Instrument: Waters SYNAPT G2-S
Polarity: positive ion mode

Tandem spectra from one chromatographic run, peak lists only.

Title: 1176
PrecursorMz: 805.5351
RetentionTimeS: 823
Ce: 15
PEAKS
110.0721=77
136.0777=90
253.8860=88
355.6847=49
563.3071=50
679.1478=50
701.3402=62
705.8737=56
726.3588=56
733.5170=100
738.6785=68
751.6348=48
756.6344=55
790.2880=48
799.5405=47
801.4330=46
801.4472=62
803.2434=51
END

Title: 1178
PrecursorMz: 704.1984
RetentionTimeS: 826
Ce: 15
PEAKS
115.1014=2
128.8869=2
129.1008=3
133.1385=2
142.1042=2
148.1024=3
194.8624=2
215.9503=2
236.1093=5
242.1805=2
243.0112=2
277.0410=2
280.7017=2
411.7570=2
426.4047=2
645.1670=2
659.7519=2
704.1979=100
END

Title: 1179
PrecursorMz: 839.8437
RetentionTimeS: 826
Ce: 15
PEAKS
110.0705=100
120.0816=36
129.1022=61
130.0511=40
145.0637=35
155.0822=40
674.6674=46
709.1934=66
726.8738=41
761.5179=36
782.5168=52
789.2443=52
809.6682=42
819.0979=49
824.1368=64
827.9731=48
828.7401=73
830.4360=40
END

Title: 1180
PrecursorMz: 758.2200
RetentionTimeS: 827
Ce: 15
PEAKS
147.0648=18
207.0328=8
221.0823=23
281.0507=100
282.0494=27
283.0471=15
283.0529=6
326.9661=19
341.0164=42
342.0174=16
343.0193=10
355.0692=14
415.0325=19
416.0368=7
429.0841=14
503.1013=16
504.0983=6
758.2217=14
END

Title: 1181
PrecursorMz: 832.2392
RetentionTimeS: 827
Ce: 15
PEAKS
147.0658=20
207.0324=16
221.0834=52
222.0844=14
266.9995=37
267.9990=10
281.0511=60
282.0555=9
326.9622=10
341.0164=40
355.0692=100
356.0686=31
357.0647=15
416.0364=10
752.3602=10
815.2306=9
829.1399=10
832.2315=18
END

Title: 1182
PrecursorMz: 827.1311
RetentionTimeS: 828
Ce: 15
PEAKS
110.0734=100
120.0794=95
130.0493=45
226.1214=52
705.9348=43
707.3496=44
739.1815=67
756.3699=43
763.3938=43
769.3123=65
777.2484=47
794.5624=52
810.7241=44
814.5917=52
819.0604=92
824.4209=67
824.9402=51
827.1190=43
END

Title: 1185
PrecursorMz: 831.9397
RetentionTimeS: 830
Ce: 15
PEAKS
110.0706=13
147.0656=19
207.0294=17
221.0843=64
266.9994=44
267.9975=10
281.0499=61
326.9707=10
341.0168=26
355.0688=100
356.0708=40
357.0673=15
400.9842=12
415.0376=10
429.0894=15
503.1042=11
799.5313=10
815.7439=12
END

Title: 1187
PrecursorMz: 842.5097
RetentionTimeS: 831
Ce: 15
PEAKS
110.0715=100
129.1012=44
130.0492=46
551.2579=36
686.8818=37
715.3704=35
766.4338=34
797.0737=31
802.5805=33
803.1755=34
823.3954=36
824.9129=43
828.1450=38
830.2182=41
834.6083=37
836.9620=35
838.6604=57
839.5674=35
END

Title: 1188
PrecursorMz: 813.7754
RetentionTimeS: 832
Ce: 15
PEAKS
129.1025=91
644.3544=50
701.9876=42
711.9130=71
739.6733=47
751.3677=46
757.8331=47
764.5003=50
764.7864=63
766.6884=49
788.5635=77
789.3977=52
792.5818=42
797.4999=50
801.6013=60
806.8699=100
807.1418=79
809.1060=60
END

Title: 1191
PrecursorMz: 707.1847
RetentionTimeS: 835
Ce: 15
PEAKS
110.0712=5
129.1022=6
145.0961=1
169.1380=2
354.1738=1
367.1066=2
524.2614=1
537.3846=1
596.7942=1
604.6810=2
638.0745=2
643.2512=1
655.8118=1
657.5925=2
693.1799=1
698.0940=2
701.6937=2
707.1833=100
END

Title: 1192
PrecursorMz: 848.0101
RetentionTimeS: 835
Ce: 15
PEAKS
101.0702=38
110.0715=100
129.1019=37
645.2980=29
752.6316=35
787.4338=30
803.3055=42
815.8985=31
816.6561=38
818.9888=33
819.4006=34
827.3566=51
831.2062=31
835.7913=45
837.4926=42
840.9191=32
844.9451=31
845.2313=29
END

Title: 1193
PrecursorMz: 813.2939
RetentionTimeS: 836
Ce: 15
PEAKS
110.0719=93
129.1021=59
589.6445=48
612.3494=48
703.9778=48
708.1451=50
717.4001=65
720.3712=49
720.9890=55
744.7957=78
764.9590=58
768.5242=92
773.1334=51
798.7879=100
799.1383=53
799.6611=77
805.6309=49
805.8584=50
END

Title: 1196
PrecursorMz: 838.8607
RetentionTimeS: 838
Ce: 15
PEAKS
110.0708=93
129.1014=82
235.8443=42
485.5916=43
669.7673=42
757.3739=74
781.4717=54
796.0875=63
797.1384=43
803.5472=59
805.3613=44
808.3381=54
809.2944=75
827.2210=60
831.1212=85
831.9968=100
836.9087=41
837.1611=43
END

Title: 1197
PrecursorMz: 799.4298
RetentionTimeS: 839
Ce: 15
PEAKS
110.0711=100
129.1025=53
130.0504=69
169.1346=60
184.0735=66
231.1234=50
324.1374=49
465.0591=57
633.6692=49
662.2289=58
689.3536=57
733.5533=55
738.3144=48
741.3445=47
764.0955=68
771.6331=55
782.2908=49
789.2380=62
END

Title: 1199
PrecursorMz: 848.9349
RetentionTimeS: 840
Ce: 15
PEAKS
110.0706=44
129.1026=100
130.0507=67
753.7444=43
781.1529=39
800.1148=45
816.3034=56
829.7639=38
836.0092=50
836.6705=43
839.0346=39
839.6554=36
840.0409=84
841.2971=64
842.2314=41
842.5224=41
845.6993=39
847.4319=39
END

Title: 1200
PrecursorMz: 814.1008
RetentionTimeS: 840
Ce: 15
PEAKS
110.0716=45
120.0797=35
129.1024=100
631.6302=31
647.4884=31
697.1789=42
709.3883=34
715.0549=30
720.5873=31
727.1641=26
737.0203=32
749.3836=30
753.8835=28
765.0865=49
772.7927=50
808.5049=47
811.9418=36
812.3808=42
END

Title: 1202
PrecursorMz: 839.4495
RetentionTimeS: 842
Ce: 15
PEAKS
110.0716=100
129.1002=36
131.0162=52
131.8808=34
167.1247=29
189.1022=36
259.8431=34
309.3352=34
316.7914=45
599.2447=28
716.8543=34
770.2702=29
787.6595=36
789.8203=32
800.3918=30
803.6082=71
831.2148=38
834.4000=32
END

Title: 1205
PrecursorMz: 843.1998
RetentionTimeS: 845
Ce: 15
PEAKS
110.0714=100
129.1016=37
130.0519=36
617.6415=34
632.3470=37
720.7969=49
722.5889=46
725.3646=46
755.9229=37
755.9469=60
761.3549=54
778.1699=46
813.9141=55
815.3429=38
816.9190=41
828.6087=35
834.3367=48
834.5139=42
END

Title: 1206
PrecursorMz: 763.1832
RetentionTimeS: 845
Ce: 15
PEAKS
102.0541=50
110.0705=66
129.1019=96
141.1024=69
265.1393=53
424.6958=55
458.6955=51
578.2756=88
648.2662=54
649.7028=67
667.3239=54
672.3735=53
672.4922=54
704.3652=61
710.1424=50
710.6132=100
721.8736=57
733.5397=52
END

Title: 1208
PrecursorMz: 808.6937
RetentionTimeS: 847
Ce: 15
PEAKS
110.0707=100
111.9096=31
129.1029=65
130.0507=56
132.1432=28
160.0843=33
169.1344=27
173.1287=33
182.1338=29
192.1184=34
285.1942=39
758.7484=29
794.6320=53
799.3221=63
799.6780=25
802.1968=34
803.5286=53
806.8290=29
END

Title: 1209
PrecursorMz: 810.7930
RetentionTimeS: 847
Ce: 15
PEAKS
110.0722=100
129.1028=99
130.0494=67
136.0751=50
660.0471=48
721.6212=44
722.7123=35
754.1480=74
763.1324=52
763.3142=52
766.4998=37
773.7249=56
787.0944=46
794.3625=63
805.3416=40
805.4830=87
806.1886=44
808.1445=53
END

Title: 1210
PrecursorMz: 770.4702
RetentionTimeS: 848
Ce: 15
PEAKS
110.0711=71
120.0800=34
129.1018=100
173.1293=34
272.2175=52
482.2795=31
627.2775=37
637.3034=28
706.3062=25
721.3600=24
722.4199=25
741.4852=30
744.6081=26
752.6962=27
754.6558=26
762.0766=43
763.1940=42
767.0599=28
END

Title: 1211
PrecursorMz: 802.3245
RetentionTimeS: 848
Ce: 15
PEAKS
110.0704=100
120.0808=49
129.1024=91
157.0952=46
396.1634=51
487.1891=46
608.5370=48
627.1470=51
726.3671=57
738.1066=70
739.2369=52
747.9875=49
759.5831=89
770.6880=71
772.1671=47
776.6175=57
780.3719=48
795.0063=68
END

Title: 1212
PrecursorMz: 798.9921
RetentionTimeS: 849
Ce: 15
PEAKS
110.0726=52
129.1020=100
130.0475=37
235.1196=38
502.5594=36
577.0612=43
611.0920=38
678.3259=78
682.2891=55
689.6109=43
713.3543=50
747.3641=40
766.7076=37
769.3550=96
770.4299=39
779.7549=82
780.1464=45
782.8060=38
END

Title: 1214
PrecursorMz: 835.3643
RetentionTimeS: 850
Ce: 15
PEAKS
110.0714=97
129.1023=100
130.0489=34
281.0505=43
355.0710=63
356.0682=34
760.1252=43
766.2691=39
767.2524=32
771.2344=65
781.7781=46
793.0364=77
794.6930=39
801.9367=31
811.7835=44
826.3047=38
830.6964=33
830.8502=31
END

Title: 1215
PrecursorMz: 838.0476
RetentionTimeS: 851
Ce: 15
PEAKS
110.0716=100
120.0818=56
129.1023=82
237.1352=47
573.2894=51
706.5295=50
725.8773=51
731.6362=51
735.6385=75
737.9275=52
760.5485=72
768.2636=53
778.3176=46
795.3889=55
810.1454=50
816.1669=47
818.6708=56
827.5939=79
END

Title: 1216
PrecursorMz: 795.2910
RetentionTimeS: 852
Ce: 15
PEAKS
110.0723=100
129.1014=84
130.0516=32
205.0973=28
237.1303=43
629.3503=37
635.3653=29
717.3417=29
721.3654=33
732.2190=31
755.3967=31
766.2182=31
778.3942=31
781.5144=31
781.9901=54
784.3983=35
788.1942=51
790.9335=31
END

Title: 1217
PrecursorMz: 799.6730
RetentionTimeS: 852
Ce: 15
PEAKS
110.0723=61
129.0657=44
129.1042=64
240.1328=39
522.2914=37
531.7643=32
632.8702=40
651.5259=42
711.6517=47
722.9840=100
736.8605=39
750.2982=39
771.3759=52
785.3152=48
793.0358=41
794.6773=39
796.9624=57
797.7589=40
END

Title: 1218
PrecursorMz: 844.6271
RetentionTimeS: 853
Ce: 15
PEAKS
110.0724=66
129.1031=100
257.0301=51
653.3525=60
682.0135=49
706.3613=72
741.2330=49
779.7442=59
780.6017=51
792.3664=82
801.0152=46
802.5038=63
804.0916=86
813.8020=60
818.9885=59
830.1124=55
833.7644=64
837.0197=61
END

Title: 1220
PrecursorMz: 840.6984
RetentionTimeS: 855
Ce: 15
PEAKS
110.0714=63
129.1023=68
148.1729=25
764.6817=42
768.1607=34
795.0983=47
795.9757=63
802.8085=27
805.3970=23
809.8933=25
810.3951=100
818.8442=60
832.2310=29
832.6016=32
834.0722=33
836.6174=24
836.7249=58
837.9835=24
END

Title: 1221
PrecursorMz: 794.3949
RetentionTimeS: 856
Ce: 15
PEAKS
110.0715=100
129.1001=57
668.3330=43
694.1757=50
695.1844=48
709.6850=67
718.3710=49
723.2073=79
737.0441=50
743.9811=62
752.1824=45
759.2699=44
761.2939=54
775.8398=90
782.6408=66
784.9138=54
787.0365=47
791.2869=49
END

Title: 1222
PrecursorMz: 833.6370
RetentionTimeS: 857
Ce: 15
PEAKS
110.0711=26
129.1019=30
221.0846=36
223.0815=22
266.9982=35
281.0511=43
282.0479=36
341.0177=29
342.0193=29
355.0689=100
356.0681=58
357.0652=40
429.0877=26
709.6937=22
757.2442=38
764.1901=28
819.8936=23
827.1655=24
END

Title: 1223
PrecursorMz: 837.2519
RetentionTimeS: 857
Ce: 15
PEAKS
110.0712=87
129.1014=58
130.0499=28
235.1182=31
687.9974=46
702.9559=49
756.7389=29
757.3620=48
768.9726=36
794.9050=29
797.1315=29
805.7667=37
824.8011=50
826.8544=32
828.2618=100
829.0927=30
831.8852=46
833.4089=38
END

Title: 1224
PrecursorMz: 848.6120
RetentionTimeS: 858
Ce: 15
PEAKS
253.0339=41
642.3453=52
682.0630=45
693.6702=48
726.6843=38
758.4829=47
779.1715=42
790.5095=50
806.7907=100
807.9226=52
816.1049=38
816.8986=39
829.5647=50
839.4034=41
844.3173=48
844.4354=37
845.1306=44
845.6656=47
END

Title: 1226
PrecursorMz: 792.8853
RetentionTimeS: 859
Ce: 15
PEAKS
110.0711=100
115.9388=58
125.8755=44
129.1031=73
137.0135=45
145.0906=43
146.9528=56
225.2741=41
403.1614=69
529.4511=41
603.4016=49
608.3536=55
632.6881=48
695.2003=56
737.7502=42
761.6680=65
763.5825=46
786.1728=66
END

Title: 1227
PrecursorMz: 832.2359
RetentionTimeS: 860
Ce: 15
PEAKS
110.0706=16
129.1027=20
147.0670=19
221.0802=15
221.0870=32
266.9952=32
281.0511=95
282.0491=22
283.0535=16
311.3833=21
341.0159=36
355.0642=47
355.0708=100
356.0742=19
357.0665=22
400.9826=21
415.0332=16
829.2936=16
END

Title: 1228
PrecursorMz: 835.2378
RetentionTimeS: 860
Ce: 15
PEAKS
110.0713=77
129.1031=49
221.0851=72
281.0523=69
283.0515=56
355.0661=97
356.0723=45
357.0653=65
801.2070=41
805.5322=47
817.9695=39
823.6954=51
825.7730=91
826.2737=40
826.7971=71
829.8543=52
830.7549=79
831.3030=100
END

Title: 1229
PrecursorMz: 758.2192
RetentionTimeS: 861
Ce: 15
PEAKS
147.0652=29
207.0331=20
221.0812=17
221.0867=16
222.0827=8
266.9945=8
281.0498=100
282.0475=16
282.0577=8
283.0461=15
326.9666=22
341.0182=67
342.0179=19
343.0128=8
355.0688=20
415.0347=13
429.0927=9
503.1081=11
END

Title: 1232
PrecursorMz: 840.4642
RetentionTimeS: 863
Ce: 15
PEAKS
103.0828=31
129.1018=95
159.8720=46
169.0596=30
182.0713=56
193.8488=33
220.7948=100
547.2975=30
677.3823=76
787.1335=31
793.9638=36
807.9644=37
819.0724=31
820.1688=34
825.1859=41
831.9683=39
834.8381=38
835.2432=69
END

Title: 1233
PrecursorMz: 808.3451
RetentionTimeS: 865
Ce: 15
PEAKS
110.0715=98
129.1017=100
130.0483=54
159.0943=44
406.1796=50
555.2910=61
613.3325=46
662.6350=44
710.7012=41
713.1947=42
724.3536=67
732.7542=56
736.6108=48
746.8646=54
749.0631=49
758.1721=86
764.0431=59
768.3859=68
END

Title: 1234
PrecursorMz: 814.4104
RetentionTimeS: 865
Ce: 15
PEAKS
110.0710=48
120.0803=85
129.1012=100
129.1052=68
136.0745=55
159.0771=59
159.0905=53
209.0917=52
451.2263=44
455.2271=46
609.8243=45
628.3463=48
644.3474=59
703.8496=56
725.2775=58
786.8943=82
798.6591=67
811.6526=54
END

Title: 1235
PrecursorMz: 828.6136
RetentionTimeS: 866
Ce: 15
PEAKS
127.0405=30
129.1021=39
145.0501=35
155.0836=29
207.0324=31
221.0873=29
281.0516=38
325.1074=46
355.0703=100
637.2924=28
685.2443=32
782.4114=29
785.0753=72
798.1042=38
803.2993=32
810.7162=38
816.9512=51
826.1751=29
END

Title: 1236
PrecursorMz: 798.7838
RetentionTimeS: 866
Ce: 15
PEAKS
110.0707=100
111.0947=58
129.1018=86
226.0823=49
415.2190=57
555.3096=40
628.5358=48
697.3351=57
710.9326=97
713.9396=52
717.7202=41
719.3203=100
728.3795=48
768.9508=53
777.1683=85
777.8749=43
783.8868=67
787.1420=49
END

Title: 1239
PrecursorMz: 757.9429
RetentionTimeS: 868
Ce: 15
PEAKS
110.0712=9
129.1016=10
147.0667=15
207.0327=11
221.0848=24
281.0506=100
282.0500=24
326.9617=9
326.9697=10
341.0165=52
342.0179=9
355.0641=9
355.0749=11
415.0284=9
415.0369=15
429.0871=11
430.0853=7
740.8972=8
END

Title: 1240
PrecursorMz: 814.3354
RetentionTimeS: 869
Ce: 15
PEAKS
110.0708=100
120.0815=60
129.1026=88
130.0486=46
136.0748=43
159.0900=44
632.6750=46
695.5754=67
730.0320=48
769.5312=51
772.9876=43
773.3666=47
790.6753=49
798.5768=53
801.4500=52
803.5206=50
805.7464=57
811.2664=45
END

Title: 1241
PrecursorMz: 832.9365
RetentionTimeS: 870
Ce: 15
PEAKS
129.1022=19
207.0318=14
221.0841=38
266.9961=17
281.0512=68
282.0493=15
341.0163=28
355.0691=100
356.0716=35
400.9817=14
415.0308=15
429.0906=13
774.1102=11
802.8824=12
808.9076=12
816.1409=28
822.0404=17
831.1579=14
END

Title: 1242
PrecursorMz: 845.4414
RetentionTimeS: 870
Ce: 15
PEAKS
110.0711=71
129.1013=60
186.1253=53
195.1103=52
707.2394=64
717.9504=66
722.7520=84
747.7868=61
798.0734=52
826.5992=59
829.4009=70
837.2811=54
839.3777=82
840.1677=66
841.1370=52
842.3735=54
843.2222=68
843.8647=100
END

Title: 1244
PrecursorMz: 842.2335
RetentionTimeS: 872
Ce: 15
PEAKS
100.0856=39
105.9630=39
108.1156=46
108.8485=71
110.0715=45
139.9568=38
140.8835=38
147.0092=62
160.0970=36
267.8162=39
298.7288=40
516.2453=36
786.0303=71
826.3311=41
828.8798=39
833.6898=42
837.5839=100
840.3547=46
END

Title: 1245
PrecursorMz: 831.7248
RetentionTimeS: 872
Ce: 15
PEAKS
129.1029=15
147.0653=29
207.0331=12
221.0804=12
221.0863=23
266.9968=21
281.0520=62
341.0159=29
355.0703=100
356.0697=31
357.0698=18
415.0385=12
707.9593=11
774.8754=11
781.2717=11
792.5569=14
819.9095=16
829.6788=13
END

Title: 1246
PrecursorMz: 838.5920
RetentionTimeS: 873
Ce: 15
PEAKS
110.0712=65
601.8395=29
718.7118=31
754.8900=35
761.8555=31
769.5051=54
770.6668=63
773.4094=30
774.2726=57
783.6241=40
795.8834=32
806.9084=33
815.3051=35
824.2098=44
830.4587=100
833.0061=42
834.8860=53
836.1492=49
END

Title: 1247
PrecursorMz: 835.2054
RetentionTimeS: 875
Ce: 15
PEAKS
110.0702=55
120.0791=30
136.0765=37
169.1361=33
281.0489=100
283.0457=32
355.0639=41
355.0718=57
356.0657=45
357.0664=72
734.8622=71
739.1317=64
739.5731=39
782.4005=34
790.3672=31
808.7956=30
815.9784=39
824.2356=56
END

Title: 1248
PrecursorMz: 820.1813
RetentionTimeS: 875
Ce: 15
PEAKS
110.0712=66
120.0803=39
129.1024=53
136.0757=100
185.0920=73
256.1318=59
557.1614=52
580.5103=44
599.3137=48
656.3602=40
669.5048=45
684.0271=40
691.1806=55
738.3752=47
763.5028=41
781.4127=58
787.2337=47
811.6937=42
END

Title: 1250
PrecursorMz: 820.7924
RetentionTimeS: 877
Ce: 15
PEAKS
100.9094=42
105.1188=54
110.0715=46
115.0863=40
122.0134=55
125.1330=51
185.0927=51
256.1274=50
327.1666=43
691.4037=40
758.2814=41
770.0305=51
775.1440=41
775.1716=87
779.5114=42
789.0731=49
804.9078=100
815.2242=48
END

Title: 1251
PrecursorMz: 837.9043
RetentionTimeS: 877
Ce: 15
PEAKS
110.0710=49
129.1032=92
130.0527=69
341.9689=55
510.7601=46
666.5187=65
742.9179=47
748.9491=89
754.2735=69
779.8989=64
787.4705=60
796.6169=48
801.1860=100
811.2679=68
833.2184=55
834.2300=66
834.6791=59
835.4171=54
END

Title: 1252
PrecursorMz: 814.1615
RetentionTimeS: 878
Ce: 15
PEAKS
110.0717=73
120.0793=81
155.1189=48
749.5534=49
757.1467=46
767.6575=55
772.9169=54
772.9711=48
774.7226=87
778.3926=57
786.2155=52
789.5381=52
789.7901=50
791.1793=100
793.4616=64
799.9510=53
805.4874=63
809.3813=50
END

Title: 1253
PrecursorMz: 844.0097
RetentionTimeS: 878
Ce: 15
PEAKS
120.0809=100
287.7334=98
385.6507=65
672.9414=61
705.3871=55
745.7019=81
746.7455=52
786.8937=68
802.9225=52
810.0858=57
816.4017=62
817.0903=57
824.4297=59
832.2579=92
842.1253=55
842.2149=89
842.4240=60
842.4498=84
END

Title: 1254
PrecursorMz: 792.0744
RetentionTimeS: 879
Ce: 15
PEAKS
120.0806=14
129.1014=51
226.1204=18
301.3306=17
629.3366=15
635.9207=15
667.5444=17
691.1786=14
732.1277=15
770.7200=18
773.2808=14
773.6357=16
775.4009=18
776.8361=23
776.9252=18
785.3893=23
788.0815=16
792.0660=100
END

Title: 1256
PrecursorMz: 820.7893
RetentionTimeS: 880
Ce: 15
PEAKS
103.8978=57
115.0859=52
117.8472=52
120.0818=43
129.1013=59
131.8343=44
185.0914=100
201.0166=45
224.8566=44
225.9705=47
374.8049=53
445.3859=57
733.7130=48
748.8630=65
774.4016=49
810.0089=53
818.4244=62
819.1919=79
END

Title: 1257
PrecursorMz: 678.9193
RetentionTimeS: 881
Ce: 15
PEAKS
129.1019=100
132.9005=24
158.8466=28
369.7501=17
436.3884=20
495.2658=18
499.2051=17
522.2909=17
610.3079=27
633.3232=21
637.5483=19
641.8212=24
655.5391=32
655.7410=34
655.9453=40
656.1465=46
657.5476=34
677.0862=19
END

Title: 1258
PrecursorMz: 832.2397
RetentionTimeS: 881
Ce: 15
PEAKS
129.1026=19
147.0671=26
221.0850=34
266.9960=14
267.0038=15
281.0500=44
282.0515=19
341.0223=22
355.0694=100
356.0681=18
357.0661=16
415.0351=12
429.0857=13
748.9127=15
777.2633=16
830.3354=13
830.4246=17
832.2465=15
END
